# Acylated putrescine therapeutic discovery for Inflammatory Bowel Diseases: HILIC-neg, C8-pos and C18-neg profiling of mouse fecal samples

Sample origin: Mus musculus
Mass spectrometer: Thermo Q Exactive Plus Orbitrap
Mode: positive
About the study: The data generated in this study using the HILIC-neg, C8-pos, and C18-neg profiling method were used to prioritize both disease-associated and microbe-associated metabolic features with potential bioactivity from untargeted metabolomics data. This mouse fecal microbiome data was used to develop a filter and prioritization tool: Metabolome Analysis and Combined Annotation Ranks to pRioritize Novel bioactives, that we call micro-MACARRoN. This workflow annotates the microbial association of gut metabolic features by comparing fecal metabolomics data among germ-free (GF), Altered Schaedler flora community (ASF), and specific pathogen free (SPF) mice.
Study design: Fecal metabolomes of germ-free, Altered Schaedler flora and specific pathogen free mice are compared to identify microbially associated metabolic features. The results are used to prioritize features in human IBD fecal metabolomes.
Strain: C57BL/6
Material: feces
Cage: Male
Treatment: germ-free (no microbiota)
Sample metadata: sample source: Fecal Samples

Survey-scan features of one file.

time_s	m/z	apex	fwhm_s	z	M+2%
433	868.647	5.2e5	9	2	-
433	397.347	5.7e5	4	1	-
433	564.463	1.9e5	4	-	-
433	582.426	1.8e5	7	-	-
433	397.383	1.7e5	4	1	-
434	585.778	4.1e5	10	-	-
434	785.568	1.8e5	8	3	-
434	677.833	4.0e5	8	3	-
434	569.416	3.9e5	3	1	-
434	582.678	1.9e5	8	-	-
434	582.928	1.8e5	5	-	-
435	585.444	6.8e5	9	-	-
435	785.233	1.7e5	7	-	-
435	593.684	2.0e5	7	-	-
435	470.369	5.0e5	4	1	-
435	663.493	4.6e5	9	3	-
435	770.892	2.1e5	8	3	-
435	682.448	1.9e5	4	-	-
436	568.428	9.2e5	7	-	-
436	599.447	4.7e5	7	-	-
436	478.426	2.7e5	4	-	-
436	653.454	2.4e5	5	1	-
436	663.158	4.7e5	8	-	-
437	770.558	1.8e5	6	-	-
437	447.347	1.0e6	5	1	-
437	648.483	5.2e5	9	3	-
437	571.671	2.2e5	6	-	-
437	469.329	6.2e5	5	1	-
438	755.882	2.3e5	7	-	-
438	571.420	1.9e5	7	-	-
438	741.541	3.8e5	6	-	-
438	634.476	3.3e5	9	-	-
438	741.875	2.2e5	8	3	-
439	756.216	2.8e5	8	3	-
439	560.414	1.8e5	7	2	-
439	409.347	6.0e5	4	1	-
439	633.807	5.0e5	9	3	-
439	549.658	1.9e5	6	-	-
439	630.208	1.9e5	5	-	-
439	646.427	1.8e5	4	1	-
439	549.408	1.8e5	10	2	-
440	726.866	4.1e5	7	1	-
440	442.404	3.8e5	4	1	-
440	727.200	2.5e5	8	-	-
440	919.680	2.0e5	10	-	-
440	942.195	1.7e5	10	2	-
440	741.207	2.4e5	8	-	-
440	560.664	2.3e5	8	-	-
440	634.810	1.6e5	6	-	-
440	920.182	1.9e5	10	1	-
441	726.531	3.5e5	7	-	-
441	538.651	1.9e5	7	-	-
441	608.194	1.9e5	9	-	-
441	547.520	1.8e5	6	-	-
441	619.131	5.0e5	10	3	-
441	605.459	2.1e5	8	-	-
442	618.950	1.8e5	6	-	-
442	897.668	4.2e5	9	1	-
442	527.394	2.0e5	2	2	-
443	711.856	3.8e5	8	3	-
443	596.937	2.1e5	6	-	-
443	604.456	8.6e5	9	-	-
443	697.180	4.1e5	9	3	-
443	650.358	4.8e5	5	2	-
443	789.905	2.0e5	7	1	-
443	527.645	1.8e5	7	-	-
443	608.465	7.4e5	4	1	9
443	354.373	2.3e5	5	-	-
444	804.914	1.8e5	7	-	-
444	682.505	5.3e5	9	3	-
444	366.139	4.4e5	3	-	-
444	898.169	4.3e5	9	1	-
444	597.188	2.6e5	7	2	-
444	663.483	2.5e5	3	1	-
444	675.676	1.8e5	14	1	-
444	604.791	8.6e5	11	3	-
444	566.418	2.6e5	3	-	-
444	685.465	2.6e5	4	1	-
444	790.239	2.5e5	6	1	-
444	775.229	2.4e5	7	-	-
444	698.184	1.7e5	6	-	-
445	683.174	3.8e5	8	-	-
445	775.564	2.9e5	6	-	-
445	597.438	1.8e5	7	-	-
445	683.508	1.7e5	7	-	-
446	369.352	7.6e5	3	1	-
446	586.181	3.1e5	7	-	-
446	585.931	2.3e5	5	2	-
446	574.924	1.9e5	6	-	-
447	775.898	2.3e5	7	-	-
447	993.229	1.7e5	8	-	-
447	667.829	6.9e5	8	3	-
447	430.404	3.6e5	4	1	-
447	575.175	2.7e5	9	-	-
447	760.554	2.3e5	9	3	-
447	736.696	1.9e5	4	1	-
447	237.075	1.0e6	137	-	-
447	634.427	2.0e5	3	1	-
448	746.547	3.0e5	8	-	-
448	1099.710	3.6e5	4	-	-
448	761.223	2.5e5	7	-	-
448	564.168	2.4e5	7	-	-
448	971.216	1.8e5	8	2	-
448	575.426	2.0e5	7	-	-
449	553.390	1.1e6	3	1	6
449	653.154	6.3e5	10	1	-
449	638.479	6.1e5	9	-	-
449	553.412	1.8e5	10	-	-
449	644.969	1.8e5	5	-	-
449	745.878	3.8e5	9	-	-
449	970.715	1.6e5	8	-	-
450	653.489	7.2e5	8	3	-
450	622.455	2.0e5	9	-	-
450	633.460	1.8e5	5	2	-
450	638.813	6.9e5	8	-	-
450	731.203	4.2e5	7	3	-
450	746.213	3.8e5	8	-	-
450	949.203	2.2e5	7	-	-
450	552.911	2.2e5	7	-	-
450	516.426	2.1e5	3	-	-
451	622.705	2.5e5	7	2	-
451	717.531	1.9e5	8	-	-
451	542.407	1.8e5	7	-	-
451	639.148	4.5e5	8	-	-
451	563.918	2.1e5	8	-	-
451	551.425	1.1e6	5	1	-
451	574.483	9.0e5	9	1	9
451	564.430	7.2e5	4	1	-
451	624.472	6.2e5	10	-	-
451	569.385	5.7e5	4	1	-
451	657.593	5.5e5	3	1	12
451	553.162	3.0e5	5	2	-
451	542.155	2.8e5	7	-	-
451	948.701	2.0e5	10	-	-
451	451.376	5.8e5	4	1	-
451	405.373	5.6e5	4	1	-
451	446.420	3.4e5	3	1	-
451	429.394	2.1e5	4	-	-
451	650.535	1.9e5	9	-	-
452	624.807	3.2e5	8	-	-
452	531.149	2.3e5	7	-	-
452	633.711	2.2e5	6	-	-
452	639.482	2.2e5	7	-	-
452	809.587	2.1e5	8	3	-
452	623.803	1.0e6	10	3	-
452	402.394	8.0e5	3	1	-
452	409.383	7.9e5	3	1	10
452	449.375	6.1e5	4	1	-
452	444.420	5.4e5	3	1	-
452	407.350	5.1e5	3	1	-
452	716.528	4.8e5	9	3	-
452	926.688	4.2e5	9	2	-
452	395.367	3.7e5	3	1	-
452	427.378	3.3e5	4	-	-
452	442.405	2.7e5	5	1	-
452	655.493	2.4e5	8	-	-
453	591.417	4.3e5	5	1	-
453	611.699	2.8e5	7	-	-
453	611.448	2.2e5	7	2	-
453	622.956	2.1e5	7	-	-
453	569.434	9.0e5	4	1	7
453	599.446	7.4e5	5	1	11
453	702.187	6.4e5	8	-	-
453	702.521	4.0e5	9	-	-
453	541.905	2.0e5	6	-	-
454	568.428	9.8e5	6	-	-
454	653.454	3.2e5	4	-	-
454	567.421	3.0e5	13	-	-
454	794.577	2.0e5	7	3	-
454	701.852	5.2e5	9	1	-
454	600.943	2.4e5	6	-	-
454	530.898	2.1e5	7	-	-
454	809.252	2.1e5	4	-	-
455	600.692	2.7e5	8	2	-
455	687.511	6.6e5	9	3	-
455	589.936	2.4e5	5	-	-
456	687.177	6.2e5	10	-	-
456	631.491	3.3e5	5	1	-
456	779.901	2.6e5	7	1	-
456	589.686	3.5e5	8	-	-
456	672.836	8.2e5	9	3	-
456	765.226	3.9e5	6	-	-
456	765.895	2.8e5	8	-	-
457	780.236	3.6e5	8	3	-
457	641.353	3.1e5	5	2	-
457	578.679	3.1e5	8	-	-
457	1000.237	2.2e5	7	1	-
457	589.435	2.5e5	8	-	-
458	544.509	5.5e5	4	1	-
458	659.229	1.9e5	6	-	-
458	659.478	1.7e5	5	-	-
458	765.560	4.0e5	8	-	-
458	409.344	2.3e5	4	1	-
458	366.139	2.1e5	4	-	-
458	658.829	2.4e5	9	-	-
458	648.222	2.2e5	6	-	-
458	636.964	1.9e5	8	-	-
458	751.553	1.8e5	6	-	-
458	766.229	1.8e5	6	-	-
459	672.501	6.9e5	10	-	-
